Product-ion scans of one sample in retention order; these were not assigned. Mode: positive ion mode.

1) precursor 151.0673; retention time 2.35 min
  (145.013,100)
  (137.053,85)
  (133.055,79)
  (146.029,73)
  (149.070,54)
  (128.988,52)
  (148.020,46)
  (147.080,44)
  (130.028,42)
  (104.008,40)

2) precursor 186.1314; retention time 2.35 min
  (163.115,100)
  (186.132,96)
  (181.125,91)
  (75.026,21)
  (182.129,15)
  (107.052,13)
  (145.107,13)
  (127.095,10)
  (121.069,8)
  (164.113,8)
  (163.093,7)
  (79.022,7)
  (77.009,5)
  (139.074,5)
  (83.085,5)
  (149.011,4)
  (162.035,4)
  (135.091,4)
  (183.018,4)
  (89.044,4)
  (127.073,4)
  (177.958,4)
  (183.088,4)
  (94.034,3)
  (122.016,3)
  (175.081,3)
  (157.067,3)
  (178.934,3)
  (153.100,3)
  (172.959,3)
  (150.978,3)
  (163.005,3)
  (181.076,3)
  (95.016,3)
  (100.053,3)
  (159.121,3)

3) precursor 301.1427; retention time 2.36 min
  (301.143,100)
  (235.961,38)
  (261.009,15)
  (95.086,13)
  (201.003,13)
  (181.045,12)
  (175.042,11)
  (251.169,11)
  (202.970,11)
  (222.058,11)
  (248.967,11)
  (249.105,11)
  (119.084,10)
  (159.090,10)
  (224.975,10)
  (232.101,10)
  (199.110,10)
  (299.154,10)
  (174.117,9)
  (176.004,9)
  (192.932,9)
  (192.951,9)
  (238.972,8)
  (245.076,8)
  (139.034,8)
  (239.170,8)
  (155.110,7)
  (247.093,7)
  (192.989,7)
  (255.094,7)
  (299.107,7)
  (248.046,6)
  (212.942,5)
  (296.880,5)

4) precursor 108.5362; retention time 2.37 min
  (98.014,100)
  (86.005,67)
  (96.009,39)

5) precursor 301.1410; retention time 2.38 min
  (301.137,100)
  (299.149,22)
  (133.103,16)
  (144.057,16)
  (125.092,15)
  (200.104,15)
  (282.137,14)
  (157.100,14)
  (267.142,14)
  (168.981,13)
  (220.059,12)
  (233.972,12)
  (158.975,11)
  (175.148,11)
  (145.102,11)
  (163.026,11)
  (269.716,11)
  (169.192,11)
  (255.151,11)
  (283.175,11)
  (251.115,10)
  (183.096,10)
  (215.021,10)
  (217.072,10)
  (217.957,10)
  (247.180,10)
  (117.040,9)
  (149.935,9)
  (273.097,9)
  (298.962,9)
  (93.068,9)
  (236.092,9)
  (241.064,9)
  (220.168,8)
  (246.082,8)
  (299.195,8)

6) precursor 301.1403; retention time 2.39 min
  (301.141,100)
  (194.030,16)
  (205.070,15)
  (143.094,14)
  (125.086,12)
  (158.096,12)
  (299.136,11)
  (119.090,11)
  (137.092,10)
  (199.061,10)
  (97.065,10)
  (141.087,10)
  (255.851,10)
  (233.066,9)
  (233.100,9)
  (114.943,8)
  (134.030,8)
  (209.007,8)
  (279.999,8)
  (225.163,7)
  (133.106,7)
  (195.099,7)
  (221.051,7)
  (275.875,7)
  (173.117,6)
  (201.132,6)
  (227.808,6)
  (299.092,6)
  (206.959,6)
  (255.095,6)
  (136.160,5)
  (205.099,5)
  (171.010,4)
  (287.273,4)

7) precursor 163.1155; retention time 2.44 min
  (160.073,100)
  (151.069,57)
  (137.055,54)
  (149.066,37)
  (127.093,24)
  (107.026,23)
  (147.188,20)
  (153.069,20)
  (158.070,20)
  (94.036,18)
  (107.072,18)
  (132.034,18)
  (140.170,18)
  (118.028,17)
  (117.976,15)
  (139.052,15)
  (140.060,15)
  (116.071,14)
  (161.070,12)
  (153.007,11)
  (101.093,9)

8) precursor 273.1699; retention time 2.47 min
  (273.166,100)
  (84.059,14)
  (211.079,13)
  (182.990,11)
  (183.052,11)
  (245.142,11)
  (95.086,10)
  (218.929,10)
  (219.055,10)
  (228.995,10)
  (194.086,9)
  (251.100,9)
  (255.155,9)
  (225.064,8)
  (255.230,8)
  (137.096,8)
  (237.137,8)
  (239.171,8)
  (249.107,8)
  (251.081,8)
  (145.101,8)
  (181.002,7)
  (233.061,7)
  (207.958,7)
  (253.073,7)
  (161.104,7)
  (174.905,7)
  (241.116,7)
  (271.133,6)
  (163.024,6)
  (255.039,6)
  (99.121,5)
  (265.073,5)
  (271.213,4)

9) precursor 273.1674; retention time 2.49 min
  (273.166,100)
  (271.124,10)
  (271.153,10)
  (243.157,9)
  (141.128,8)
  (218.053,8)
  (163.135,8)
  (239.080,8)
  (97.969,7)
  (230.091,7)
  (80.023,7)
  (187.037,7)
  (143.066,6)
  (166.998,6)
  (172.950,6)
  (183.010,6)
  (210.138,6)
  (229.157,6)
  (81.066,6)
  (182.129,6)
  (198.065,6)
  (107.068,6)
  (234.983,6)
  (239.129,5)
  (135.085,5)
  (191.081,5)
  (119.092,4)
  (131.080,4)
  (155.064,4)
  (269.949,3)

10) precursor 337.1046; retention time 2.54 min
  (337.102,100)
  (91.059,22)
  (109.064,17)
  (127.069,17)
  (111.080,16)
  (329.223,14)
  (331.188,14)
  (161.093,14)
  (238.097,13)
  (95.084,13)
  (224.987,13)
  (232.211,13)
  (307.143,13)
  (310.952,13)
  (196.994,12)
  (248.963,12)
  (259.093,12)
  (209.067,11)
  (285.163,11)
  (303.295,11)
  (175.075,11)
  (269.115,11)
  (279.162,11)
  (123.115,10)
  (231.051,10)
  (246.915,10)
  (248.078,10)
  (317.070,10)
  (319.280,10)
  (335.104,10)
  (189.892,10)
  (227.032,10)
  (273.102,10)
  (284.065,10)
  (155.067,9)
  (205.192,9)

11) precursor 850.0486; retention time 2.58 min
  (808.001,100)
  (850.047,41)
  (809.019,19)
  (264.933,10)
  (676.005,8)
  (752.607,8)
  (563.976,8)
  (765.966,7)
  (655.982,7)
  (456.830,6)
  (227.157,6)
  (258.871,6)
  (442.541,6)
  (543.955,6)
  (810.016,6)
  (271.066,6)
  (665.610,6)
  (807.877,6)
  (278.974,5)
  (299.930,5)
  (457.149,5)
  (617.737,5)
  (194.008,5)
  (538.497,5)
  (757.594,5)
  (788.955,5)
  (232.026,5)
  (602.049,5)
  (378.421,5)
  (824.394,5)
  (232.956,5)
  (257.947,5)
  (497.522,5)
  (626.938,5)
  (635.976,5)
  (411.927,4)

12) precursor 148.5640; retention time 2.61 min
  (116.015,100)
  (123.037,93)
  (112.074,87)
  (120.023,77)
  (121.025,77)
  (125.001,73)
  (130.072,67)
  (130.092,47)
  (130.152,43)

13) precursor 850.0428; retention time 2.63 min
  (807.998,100)
  (850.046,40)
  (809.006,18)
  (807.940,17)
  (299.928,13)
  (675.981,13)
  (431.954,12)
  (807.880,11)
  (359.950,8)
  (808.778,8)
  (256.957,7)
  (368.225,7)
  (644.967,7)
  (234.964,7)
  (173.995,7)
  (750.050,7)
  (830.333,6)
  (322.870,6)
  (847.906,6)
  (641.383,6)
  (694.999,6)
  (740.080,6)
  (808.109,6)
  (839.903,6)
  (241.954,6)
  (391.926,6)
  (704.904,6)
  (788.976,6)
  (169.101,5)
  (317.935,5)
  (348.879,5)
  (359.928,5)
  (656.997,5)
  (693.096,5)
  (693.980,5)
  (724.948,5)

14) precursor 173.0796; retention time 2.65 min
  (173.077,100)
  (150.014,36)
  (112.026,15)
  (132.003,13)
  (127.034,10)
  (151.930,9)
  (95.084,8)
  (141.128,8)
  (84.956,8)
  (127.111,7)
  (100.993,7)
  (154.119,7)
  (164.008,7)
  (149.024,7)
  (133.989,6)
  (131.928,5)
  (165.004,3)

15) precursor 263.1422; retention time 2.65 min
  (200.099,100)
  (158.048,48)
  (241.095,44)
  (116.005,41)
  (209.103,40)
  (263.142,36)
  (156.994,26)
  (167.060,23)
  (199.087,21)
  (133.009,18)
  (189.061,17)
  (195.012,15)
  (149.023,14)
  (190.002,14)
  (209.068,14)
  (191.083,14)
  (191.985,13)
  (238.969,13)
  (221.126,12)
  (247.060,12)
  (159.052,12)
  (185.099,12)
  (219.068,12)
  (257.050,12)
  (138.995,11)
  (223.039,11)
  (247.242,11)
  (157.101,11)
  (173.000,11)
  (173.119,10)
  (245.110,10)
  (212.105,9)
  (197.010,9)
  (200.073,9)
  (201.099,9)
  (211.083,9)

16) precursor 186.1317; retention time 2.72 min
  (163.116,100)
  (181.125,72)
  (186.131,66)
  (145.105,14)
  (127.092,10)
  (93.036,9)
  (164.118,9)
  (75.024,9)
  (107.052,8)
  (77.005,6)
  (113.027,5)
  (79.019,4)
  (182.131,4)
  (83.088,4)
  (162.006,4)
  (130.070,3)
  (151.027,3)
  (183.121,3)
  (174.085,3)
  (129.054,3)
  (160.034,3)
  (117.079,3)
  (96.014,3)
  (146.111,2)
  (119.061,2)
  (118.078,2)
  (76.028,2)
  (153.092,2)
  (117.062,2)
  (124.015,2)
  (164.064,2)

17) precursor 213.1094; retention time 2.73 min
  (213.110,100)
  (144.001,37)
  (162.007,27)
  (195.131,23)
  (84.958,17)
  (189.998,16)
  (200.098,16)
  (202.036,15)
  (147.949,14)
  (125.990,13)
  (197.113,13)
  (200.007,13)
  (210.048,13)
  (210.104,13)
  (85.103,12)
  (134.979,12)
  (176.061,12)
  (189.013,12)
  (177.137,11)
  (195.103,10)
  (164.997,10)
  (196.070,10)
  (200.074,9)
  (186.008,9)
  (191.000,9)
  (207.021,8)
  (167.004,8)
  (177.161,6)
  (207.059,6)
  (86.961,5)

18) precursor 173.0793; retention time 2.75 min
  (173.078,100)
  (150.016,49)
  (132.003,20)
  (84.960,13)
  (152.056,9)
  (125.985,9)
  (152.152,9)
  (149.980,8)
  (140.056,8)
  (151.022,5)

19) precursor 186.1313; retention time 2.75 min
  (163.115,100)
  (181.126,50)
  (186.129,39)
  (164.119,11)
  (145.101,10)
  (75.025,9)
  (127.094,9)
  (143.999,4)
  (93.038,3)
  (107.054,3)
  (121.067,3)
  (95.021,2)
  (84.959,2)
  (179.954,2)
  (163.011,2)
  (135.078,2)

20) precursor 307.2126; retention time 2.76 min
  (307.213,100)
  (171.014,41)
  (223.122,28)
  (137.007,16)
  (239.115,15)
  (153.003,15)
  (172.013,9)
  (227.106,7)
  (239.043,6)
  (163.106,6)
  (225.076,6)
  (240.117,6)
  (289.271,6)
  (216.093,5)
  (89.061,5)
  (155.020,5)
  (305.190,5)
  (144.993,5)
  (113.092,4)
  (280.027,4)
  (81.071,4)
  (139.026,4)
  (296.049,4)
  (305.218,4)
  (189.022,4)
  (205.109,4)
  (219.141,4)
  (226.103,4)
  (282.080,4)
  (138.015,3)
  (205.038,3)
  (159.001,3)
  (305.059,3)
  (155.931,3)
  (168.946,3)
  (186.954,3)

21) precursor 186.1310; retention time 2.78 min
  (163.116,100)
  (181.125,60)
  (186.130,56)
  (145.101,12)
  (164.062,10)
  (127.094,8)
  (89.040,5)
  (181.952,5)
  (167.115,5)
  (182.124,5)
  (165.109,5)
  (111.047,4)
  (128.094,4)
  (164.117,4)
  (170.119,3)
  (181.098,3)
  (163.920,3)
  (98.074,3)
  (157.992,2)
  (177.993,2)
  (115.051,2)
  (135.087,2)

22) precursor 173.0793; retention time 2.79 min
  (173.080,100)
  (150.014,39)
  (168.025,14)
  (171.076,12)
  (104.012,10)
  (132.006,10)
  (139.976,9)
  (145.101,9)
  (144.003,7)
  (162.025,6)
  (122.019,5)
  (155.104,4)

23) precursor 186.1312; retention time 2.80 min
  (163.115,100)
  (186.132,83)
  (181.126,60)
  (164.119,13)
  (75.026,11)
  (182.125,10)
  (145.105,6)
  (164.059,6)
  (109.102,5)
  (93.037,4)
  (173.075,4)
  (181.063,3)
  (146.104,3)
  (181.949,3)
  (79.023,3)
  (127.038,3)
  (165.113,3)
  (127.094,3)
  (170.014,3)
  (101.041,3)
  (121.071,3)
  (77.022,3)
  (143.091,3)
  (175.090,3)
  (165.009,3)
  (83.972,2)
  (142.125,2)
  (143.012,2)
  (167.036,2)
  (95.016,2)
  (128.099,2)
  (145.085,2)
  (162.102,2)
  (76.027,2)
  (108.088,2)
  (138.925,2)

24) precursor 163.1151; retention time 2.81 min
  (160.071,100)
  (149.064,63)
  (163.116,54)
  (151.055,30)
  (137.058,29)
  (93.037,25)
  (107.068,21)
  (102.059,18)
  (152.972,17)
  (118.023,17)
  (127.099,15)
  (86.005,15)
  (126.060,14)
  (109.018,13)
  (161.070,13)
  (145.110,12)
  (161.100,11)
  (75.024,11)
  (140.004,11)
  (144.961,9)
  (148.163,7)
  (128.094,6)

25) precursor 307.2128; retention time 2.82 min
  (307.212,100)
  (171.014,87)
  (155.020,26)
  (153.003,23)
  (239.112,15)
  (137.009,14)
  (223.120,12)
  (107.073,9)
  (305.193,8)
  (289.277,7)
  (157.022,6)
  (237.081,6)
  (227.111,6)
  (242.188,6)
  (287.172,5)
  (109.104,5)
  (239.048,5)
  (172.992,5)
  (164.061,5)
  (225.109,4)
  (219.080,4)
  (289.204,4)
  (138.011,4)
  (233.103,4)
  (141.125,4)
  (216.808,4)
  (209.116,4)
  (254.977,4)
  (291.272,4)
  (305.276,4)
  (197.054,4)
  (226.094,4)
  (234.116,4)
  (252.099,4)
  (85.068,4)
  (177.071,4)

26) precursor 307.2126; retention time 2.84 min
  (307.214,100)
  (171.015,56)
  (223.122,22)
  (137.007,16)
  (172.017,10)
  (305.201,9)
  (107.072,9)
  (173.006,9)
  (239.113,9)
  (155.017,8)
  (153.003,7)
  (305.126,5)
  (291.207,5)
  (227.108,5)
  (156.027,5)
  (241.073,5)
  (285.180,5)
  (269.119,4)
  (286.098,4)
  (191.086,4)
  (192.113,4)
  (171.999,4)
  (289.265,4)
  (201.104,4)
  (85.102,4)
  (175.053,4)
  (181.007,4)
  (257.035,4)
  (163.060,3)
  (285.105,3)
  (113.062,3)
  (154.009,3)
  (99.042,3)
  (121.010,3)
  (170.979,3)
  (180.129,3)

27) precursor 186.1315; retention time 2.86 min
  (186.131,100)
  (163.115,92)
  (181.125,77)
  (127.093,14)
  (145.106,9)
  (164.115,9)
  (93.035,7)
  (182.122,6)
  (75.025,6)
  (77.004,5)
  (164.055,5)
  (79.021,4)
  (181.953,4)
  (95.016,4)
  (128.094,4)
  (169.119,3)
  (165.123,3)
  (183.126,2)
  (89.040,2)
  (84.088,2)
  (107.061,2)
  (135.082,2)
  (137.053,2)
  (99.045,2)
  (155.062,2)
  (100.986,2)
  (165.102,2)

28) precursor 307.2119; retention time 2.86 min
  (307.213,100)
  (171.013,65)
  (223.116,25)
  (155.017,20)
  (137.008,19)
  (117.091,15)
  (153.004,13)
  (279.331,12)
  (239.114,11)
  (289.261,9)
  (224.946,9)
  (205.124,7)
  (291.902,7)
  (181.028,7)
  (85.057,7)
  (221.080,7)
  (117.000,7)
  (236.105,7)
  (203.005,6)
  (121.010,6)
  (189.021,6)
  (158.052,6)
  (255.093,6)
  (149.014,5)
  (165.006,5)
  (233.990,5)
  (170.957,5)
  (284.085,5)
  (137.100,4)
  (252.943,4)
  (289.218,4)
  (128.082,4)
  (167.110,4)
  (174.046,4)
  (241.119,4)
  (247.085,4)

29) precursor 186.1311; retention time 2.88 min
  (163.115,100)
  (181.126,81)
  (186.131,78)
  (145.100,10)
  (127.092,9)
  (164.117,8)
  (75.026,5)
  (93.035,5)
  (164.056,3)
  (99.061,3)
  (182.125,3)
  (146.106,3)
  (182.102,3)
  (183.020,3)
  (107.054,2)
  (155.058,2)
  (111.016,2)
  (111.042,2)
  (165.115,2)

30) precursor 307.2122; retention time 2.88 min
  (307.213,100)
  (171.012,50)
  (223.117,23)
  (239.114,17)
  (155.019,16)
  (121.013,12)
  (224.122,11)
  (305.200,10)
  (131.002,10)
  (153.000,9)
  (273.305,9)
  (208.958,8)
  (107.071,8)
  (140.025,7)
  (289.275,6)
  (117.091,6)
  (240.116,6)
  (222.088,6)
  (120.999,5)
  (213.042,5)
  (277.132,5)
  (109.107,5)
  (167.044,5)
  (178.034,5)
  (180.039,5)
  (191.090,5)
  (200.097,5)
  (115.073,5)
  (189.026,5)
  (227.107,5)
  (235.096,5)
  (228.168,5)
  (135.080,5)
  (214.086,5)
  (284.838,5)
  (139.024,4)

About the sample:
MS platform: maXis
Run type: blank
Title: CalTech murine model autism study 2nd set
